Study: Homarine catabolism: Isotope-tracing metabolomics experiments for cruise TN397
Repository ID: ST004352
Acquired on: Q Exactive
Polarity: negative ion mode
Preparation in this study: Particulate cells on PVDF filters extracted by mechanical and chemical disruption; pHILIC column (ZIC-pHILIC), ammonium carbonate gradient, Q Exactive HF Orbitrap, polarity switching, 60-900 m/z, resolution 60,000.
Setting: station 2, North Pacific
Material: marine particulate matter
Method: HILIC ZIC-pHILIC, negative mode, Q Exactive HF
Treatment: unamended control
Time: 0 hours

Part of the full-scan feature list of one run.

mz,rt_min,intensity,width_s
96.019,1.67,6.9e4,5
155.035,1.67,6.5e4,11
325.203,1.67,6.2e4,16
139.050,1.67,5.7e4,10
126.030,1.67,5.2e4,18
158.046,1.69,1.3e5,41
185.027,1.69,1.1e5,7
121.059,1.69,9.3e4,18
176.082,1.69,8.2e4,14
174.067,1.69,8.0e4,18
175.097,1.69,6.8e4,7
166.062,1.69,6.1e4,8
165.040,1.69,5.9e4,14
134.054,1.69,5.5e4,6
211.073,1.69,5.4e4,10
91.039,1.69,5.3e4,42
145.086,1.70,2.0e5,6
214.081,1.70,1.5e5,14
89.042,1.70,1.1e5,8
229.156,1.70,9.4e4,10
173.118,1.70,6.8e4,6
245.140,1.70,4.8e4,5
99.044,1.70,4.3e4,21
136.891,1.72,6.3e4,12
112.051,1.72,5.5e4,8
149.054,1.72,5.4e4,16
116.034,1.72,5.1e4,12
221.154,1.72,4.5e4,8
61.001,1.73,2.6e5,6
162.078,1.73,1.9e5,18
210.059,1.73,1.6e5,22
227.092,1.73,9.0e4,13
191.093,1.73,8.7e4,23
146.046,1.73,8.7e4,21
125.071,1.73,6.6e4,11
155.071,1.73,6.1e4,5
83.043,1.73,5.7e4,12
117.928,1.73,5.2e4,11
131.044,1.73,5.0e4,7
112.984,1.75,1.9e5,5
210.078,1.75,8.4e4,14
94.004,1.75,7.6e4,7
119.049,1.75,7.0e4,15
213.964,1.75,6.4e4,5
101.023,1.75,6.0e4,34
329.124,1.75,5.8e4,9
228.070,1.75,5.2e4,23
61.037,1.76,7.5e4,14
157.011,1.76,6.8e4,4
110.071,1.76,4.7e4,9
300.182,1.78,2.3e5,9
125.060,1.78,1.1e5,6
160.084,1.78,1.1e5,11
169.051,1.78,8.3e4,10
117.045,1.78,7.8e4,17
203.093,1.78,6.5e4,21
124.012,1.79,4.5e4,7
255.087,1.81,3.7e5,6
187.133,1.81,1.7e5,7
63.999,1.81,1.0e5,203
211.097,1.81,4.6e4,10
224.985,1.82,2.1e5,6
142.040,1.82,9.3e4,32
156.056,1.82,8.5e4,29
101.035,1.82,7.2e4,6
128.034,1.82,6.8e4,32
179.038,1.84,3.4e5,5
76.987,1.84,3.2e5,4
78.918,1.84,7.8e4,24
112.014,1.84,7.4e4,56
152.034,1.84,7.0e4,13
115.003,1.84,5.9e4,8
149.060,1.86,5.3e5,6
137.023,1.86,3.0e5,5
199.007,1.86,9.4e4,5
129.055,1.87,2.6e5,12
180.033,1.87,9.2e4,6
117.019,1.87,8.9e4,25
165.091,1.87,7.1e4,10
169.014,1.87,6.6e4,5
99.008,1.87,4.3e4,18
179.034,1.89,9.8e4,5
199.097,1.89,6.5e4,7
107.049,1.89,6.1e4,18
305.124,1.90,9.9e4,9
87.044,1.92,4.3e5,13
172.062,1.92,3.2e5,4
135.067,1.92,3.0e5,4
149.046,1.92,2.4e5,4
148.062,1.92,2.2e5,5
161.046,1.92,1.9e5,6
160.051,1.92,1.9e5,3
133.040,1.92,1.8e5,5
119.024,1.92,1.8e5,4
187.062,1.92,1.5e5,6
163.039,1.92,1.4e5,8
93.020,1.92,1.1e5,23
174.067,1.92,1.1e5,10
156.056,1.92,1.1e5,15
140.046,1.92,9.9e4,23
